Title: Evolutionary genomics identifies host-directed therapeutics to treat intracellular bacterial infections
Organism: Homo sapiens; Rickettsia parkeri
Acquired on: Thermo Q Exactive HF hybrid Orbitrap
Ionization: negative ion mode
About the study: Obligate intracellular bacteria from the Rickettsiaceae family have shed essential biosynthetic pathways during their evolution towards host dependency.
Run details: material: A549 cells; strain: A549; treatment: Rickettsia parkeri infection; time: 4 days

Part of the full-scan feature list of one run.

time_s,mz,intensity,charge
320,744.5651,1.9e6,1
320,761.5536,6.3e5,-
320,741.5646,4.0e5,-
321,848.5808,8.3e5,1
321,570.4661,1.3e6,-
321,648.4827,6.3e5,-
321,834.5684,3.5e5,-
321,572.4641,3.4e5,-
321,1420.0412,2.6e5,-
322,1520.0880,5.7e5,1
322,808.3889,4.0e5,-
322,223.0279,3.3e5,-
322,819.5868,1.7e6,-
322,534.4891,1.4e6,1
322,742.5390,1.3e6,-
322,798.5667,8.1e5,-
322,762.5634,6.6e5,-
322,810.4036,5.5e5,-
322,770.3364,5.5e5,1
322,784.5518,5.1e5,-
322,756.3204,5.1e5,-
322,709.5025,3.8e5,-
322,835.5709,3.6e5,-
322,239.0595,2.2e5,-
322,1574.1359,1.2e6,1
322,892.6069,3.9e5,-
322,225.3968,2.5e5,-
323,578.4986,6.6e5,-
323,761.5848,3.3e5,-
323,306.2518,3.1e5,-
323,241.2170,2.3e5,-
323,269.2485,2.3e5,-
323,708.4980,1.0e6,-
323,1560.1199,9.0e5,1
323,788.9504,6.3e5,-
323,1446.0556,6.1e5,1
323,775.5988,5.1e5,-
323,782.3767,4.2e5,-
323,313.0784,2.7e5,-
323,225.4025,2.4e5,-
324,847.5714,6.3e5,-
324,701.5126,3.8e5,-
324,505.3971,2.4e5,-
324,1557.1197,2.3e5,-
324,740.3255,6.9e5,-
324,788.1578,5.8e5,1
324,826.3990,2.3e5,-
325,734.5366,1.7e6,1
325,754.3416,9.8e5,1
325,1496.0704,8.1e5,1
325,1578.0953,5.6e5,1
325,692.3041,4.8e5,1
325,283.2556,2.5e5,-
325,508.3497,2.4e5,-
325,1586.1374,2.1e5,-
325,874.5929,7.2e5,-
325,1572.1202,5.6e5,1
325,1472.0695,5.2e5,-
325,1528.0581,4.4e5,1
325,1478.0519,3.5e5,1
325,900.6071,2.9e5,-
326,927.5984,5.3e5,1
326,737.3258,4.8e5,-
326,731.5353,3.0e5,-
326,633.4874,2.0e5,-
326,492.3621,1.9e6,-
326,1587.1388,2.4e5,-
326,280.2362,2.2e5,-
326,267.2329,2.1e5,-
327,358.1512,7.1e5,-
327,298.1298,4.8e5,-
327,653.5363,3.3e5,-
327,567.5109,3.0e5,-
327,1524.0915,3.0e5,-
327,1473.0715,4.9e5,-
327,1498.0804,4.7e5,1
327,222.3964,2.9e5,-
328,899.6029,4.6e5,-
328,1555.0790,3.0e5,-
328,553.4954,2.9e5,-
328,222.4028,2.4e5,-
328,833.5819,2.0e5,-
328,836.5823,1.3e6,1
328,1556.1019,2.5e5,-
329,507.3753,8.5e5,1
329,1523.0891,5.7e5,-
329,309.2799,3.7e5,-
329,505.3532,2.0e5,-
329,734.5131,4.9e5,1
329,493.3592,4.6e5,-
329,792.3939,2.5e5,-
330,1480.0577,3.3e5,1
330,1554.0771,2.9e5,-
330,419.3197,2.9e5,-
330,1474.0776,2.4e5,-
330,556.4951,2.3e5,-
330,597.4855,7.1e5,-
330,570.5101,3.8e5,-
330,691.5021,3.3e5,-
330,1454.0233,2.6e5,1
330,798.6086,7.2e5,1
330,1456.0704,3.1e5,1
330,654.5400,2.1e5,-
331,862.5977,6.6e5,-
331,800.3194,4.9e5,-
331,344.1354,3.7e5,-
331,1511.0913,2.8e5,-
331,387.2753,2.8e5,-
331,876.6136,9.0e5,1
331,577.4954,7.9e5,1
331,464.3304,7.9e5,-
331,733.5515,7.7e5,1
331,535.4926,4.0e5,-
331,782.3729,3.3e5,-
331,570.4662,2.6e5,-
331,783.3031,2.2e5,-
332,797.6053,1.7e6,-
332,1438.0645,3.5e5,-
332,676.5297,3.0e5,-
332,768.3572,2.8e5,-
332,269.2122,2.7e5,-
332,794.6061,2.2e5,-
332,787.3056,2.1e5,-
332,787.5683,1.1e6,-
332,717.5183,6.0e5,-
332,1504.0739,5.9e5,1
332,1512.0479,5.2e5,1
332,403.3064,2.7e5,-
332,808.5707,2.2e5,-
332,659.5035,2.1e5,-
333,1494.0298,5.4e5,1
333,1462.0311,5.2e5,1
333,798.3681,4.4e5,1
333,445.3538,4.2e5,-
333,433.3352,3.3e5,-
333,746.8891,2.2e5,-
333,488.3599,2.2e5,-
333,1460.0720,2.0e5,1
333,901.5824,1.7e6,1
333,1530.0902,5.0e5,1
333,1492.0760,3.7e5,1
333,784.3522,3.0e5,-
333,714.5468,2.4e5,-
333,600.5214,2.3e5,-
334,297.2433,3.6e5,-
334,365.3423,3.2e5,-
334,1444.0192,3.1e5,1
334,1482.0849,2.8e5,-
334,850.3001,2.5e5,-
334,672.4165,2.2e5,-
334,614.5366,2.9e5,-
334,280.2363,2.4e5,-
334,1464.0715,3.3e5,1
335,873.5876,1.6e6,1
335,836.5821,9.9e5,1
335,757.5513,6.3e5,1
335,699.5067,4.7e5,-
335,416.3099,3.5e5,-
335,879.5973,3.0e5,-
335,439.3793,2.0e5,-
335,726.5098,6.3e5,1
335,413.3637,3.3e5,-
335,787.3071,2.9e5,-
335,1432.0729,2.6e5,1
336,522.4889,7.7e5,-
336,450.3148,3.5e5,-
336,558.4660,3.4e5,1
336,378.2758,2.7e5,-
336,1546.1504,2.2e5,1
336,1414.0591,2.2e5,1
336,585.4853,8.9e5,1
336,636.4828,3.0e5,-
336,679.5524,3.0e5,-
336,1492.1231,2.3e5,-
336,1557.1092,2.3e5,-
336,1490.0945,2.3e5,1
337,569.4984,9.2e5,1
337,565.4953,8.8e5,1
337,834.3042,5.5e5,1
337,786.3030,5.3e5,-
337,754.3412,3.0e5,-
337,766.3415,2.4e5,-
337,700.5269,2.4e5,-
337,1507.0973,2.3e5,-
337,780.3577,2.2e5,-
337,523.4928,2.9e5,-
338,419.3894,4.9e5,-
338,820.2892,3.8e5,-
338,489.3952,3.7e5,1
338,338.1974,2.3e5,-
338,646.4823,2.2e5,-
338,612.5212,2.1e5,-
338,1558.1349,2.1e5,1
338,772.2676,1.8e6,1
338,564.5001,6.1e5,-
338,282.2800,5.9e5,1
338,734.5139,4.8e5,1
338,550.4847,4.1e5,1
338,292.1918,2.8e5,-
339,786.5662,1.7e6,-
339,809.5826,9.0e5,1
339,750.5360,7.1e5,1
339,552.4998,3.0e5,-
339,439.3065,2.9e5,-
339,598.5053,2.5e5,-
339,449.3124,1.1e6,-
339,783.5669,2.3e5,-
339,1545.1638,2.3e5,-
340,301.7936,5.9e5,-
340,287.9942,2.5e5,-
340,798.5669,6.2e5,-
340,1483.0915,3.0e5,1
341,835.5989,5.4e5,1
341,790.2783,3.7e5,-
341,1544.1572,2.8e5,-
341,1571.1764,2.1e5,-
342,775.5463,6.2e5,-
342,1464.8940,5.3e5,-
342,1494.1520,4.6e5,1
342,709.5543,3.0e5,1
342,877.5812,2.7e5,-
342,1480.1308,3.8e5,1
343,702.5449,8.1e5,1
343,596.5266,6.8e5,1
343,1516.1098,5.0e5,1
343,744.5268,4.5e5,-
343,675.5080,3.1e5,-
343,228.9005,2.9e5,-
343,228.9071,2.4e5,-
343,301.7876,9.7e5,-
343,942.6180,5.6e5,-
343,727.9875,3.8e5,-
343,1396.0156,9.7e5,1
343,892.6075,8.8e5,-
343,849.5881,6.0e5,-
343,646.3190,5.3e5,-
343,1465.8960,5.2e5,1
343,1464.0448,3.7e5,1
343,1390.0637,3.4e5,1
343,1438.8774,3.1e5,-
343,1439.0330,2.1e5,-
344,789.6183,1.9e6,1
344,702.5091,1.9e6,1
344,775.5995,1.2e6,-
344,311.1686,1.1e6,-
344,1506.0904,9.4e5,1
344,301.7969,6.8e5,-
344,907.5654,4.4e5,1
344,401.2906,3.9e5,-
344,1453.1119,3.4e5,1
344,804.5190,2.9e5,-
344,878.6321,2.8e5,-
344,879.5948,2.5e5,-
344,785.5101,6.9e5,-
344,265.1479,6.4e5,-
344,1532.1056,5.2e5,1
344,722.8233,3.4e5,-
344,750.5718,2.7e5,-
344,353.2000,2.3e5,-
345,1466.0968,1.2e6,1
345,941.6135,9.3e5,-
345,893.6113,4.9e5,-
345,1054.7881,4.6e5,1
345,508.3498,2.5e5,-
345,1423.0371,2.4e5,-
345,1261.8132,1.1e6,1
345,903.5978,1.1e6,-
345,1235.7985,3.4e5,-
345,352.2129,3.3e5,-
345,728.5575,2.7e5,-
346,1472.0484,1.3e6,1
346,785.5826,7.9e5,-
346,878.5912,6.3e5,-
346,437.2906,3.2e5,-
346,365.3422,2.5e5,-
346,1175.7772,6.7e5,1
346,875.6025,6.3e5,1
346,1492.1085,2.9e5,-
346,295.2274,2.4e5,-
347,718.5399,1.1e6,1
347,904.6044,6.5e5,1
347,798.3675,3.6e5,-
347,895.6265,3.4e5,-
347,720.3559,1.0e6,-
347,857.6094,3.4e5,-
347,800.3192,2.5e5,-
347,1482.0902,1.5e6,1
347,1523.1407,2.2e5,-
348,1526.1366,1.1e6,1
348,1512.1237,6.1e5,-
348,836.5842,2.9e5,-
348,509.3762,2.7e5,-
348,533.4215,1.7e6,1
348,866.5923,8.3e5,-
348,701.5141,6.0e5,-
348,1498.0640,5.2e5,1
348,735.5549,5.2e5,-
348,748.5927,5.1e5,-
348,1432.0748,4.4e5,-
348,748.8967,4.0e5,-
348,1223.9384,3.9e5,-
348,880.6068,3.4e5,1
348,1514.1279,3.0e5,-
349,828.6149,1.6e6,1
349,1552.1539,1.4e6,1
349,814.5986,1.3e6,1
349,1508.1059,1.1e6,1
349,1538.1399,8.5e5,1
349,433.3353,3.3e5,-
349,327.2329,3.1e5,-
349,639.5212,2.1e5,-
349,1535.1345,3.6e5,1
350,1433.0768,3.6e5,-
350,748.1625,3.5e5,-
350,651.5209,3.3e5,-
351,1484.1021,8.9e5,1
351,748.9142,2.7e5,-
351,1561.1528,1.0e6,1
351,1567.1613,8.7e5,-
351,772.5285,6.4e5,-
351,769.5492,6.1e5,-
351,697.5048,5.3e5,-
351,818.1698,5.0e5,-
351,696.4982,3.7e5,-
351,788.5023,3.6e5,-
351,804.1629,3.5e5,3
351,798.5671,3.2e5,-
351,916.6012,1.2e6,-
351,817.5612,7.8e5,-
351,1510.1167,6.8e5,-
351,746.5625,4.3e5,-
351,304.2362,3.0e5,-
352,1458.0909,9.4e5,1
352,867.5964,5.0e5,-
352,683.4902,3.6e5,-
352,765.5271,5.1e5,-
352,821.5653,4.7e5,-
352,698.8420,4.3e5,-
352,698.1691,3.9e5,-
353,387.2755,2.9e5,-
353,745.5584,1.6e6,-
353,776.5495,9.2e5,-
353,786.5334,9.1e5,-
353,819.0186,5.7e5,-
353,746.5136,5.3e5,-
353,892.6038,4.9e5,-
354,699.5541,5.4e5,-
354,1486.1123,3.9e5,-
354,754.5387,1.3e6,-
354,554.5157,5.7e5,-
354,1550.1169,4.7e5,1
354,766.4985,3.2e5,-
355,686.5133,8.3e5,-
355,1511.1232,4.6e5,-
355,1248.0251,1.1e6,1
355,853.6171,5.3e5,-
355,1500.0940,5.1e5,1
355,1289.0538,5.1e5,-
355,1587.1666,4.2e5,-
355,851.5919,3.3e5,-
355,221.1542,2.9e5,-
355,1328.0513,1.1e6,1
355,1262.0393,1.0e6,1
355,1588.1751,6.8e5,1
355,891.5967,6.6e5,-
355,755.5426,5.4e5,-
355,621.5197,4.5e5,-
356,770.5695,1.3e6,1
356,713.2897,1.3e6,1
356,620.5376,1.2e6,-
356,1312.0538,4.7e5,-
356,845.0566,3.7e5,-
356,864.6139,3.6e5,-
356,790.5953,1.2e6,1
356,894.6252,9.6e5,1
356,1526.1144,8.8e5,1
356,1274.0407,6.2e5,1
356,693.3002,3.6e5,-
356,820.5598,3.2e5,-
356,365.3423,2.8e5,-
356,702.5380,2.4e5,-
357,307.2642,6.4e5,-
357,686.2715,3.8e5,-
357,1560.1368,2.2e5,-
357,710.3159,1.8e6,1
357,696.2998,6.2e5,-
357,1228.0204,4.5e5,1
357,596.2707,3.3e5,-
358,814.5986,1.9e6,1
358,1313.0593,4.1e5,-
358,596.7917,3.1e5,-
358,582.7645,2.0e5,-
358,1304.0504,1.2e6,1
358,1534.1224,9.1e5,1
358,1552.1327,6.5e5,1
358,880.6089,5.6e5,1
358,654.5376,2.2e5,-
358,785.5828,2.1e5,-
359,816.6119,4.0e5,-
359,597.4737,3.4e5,-
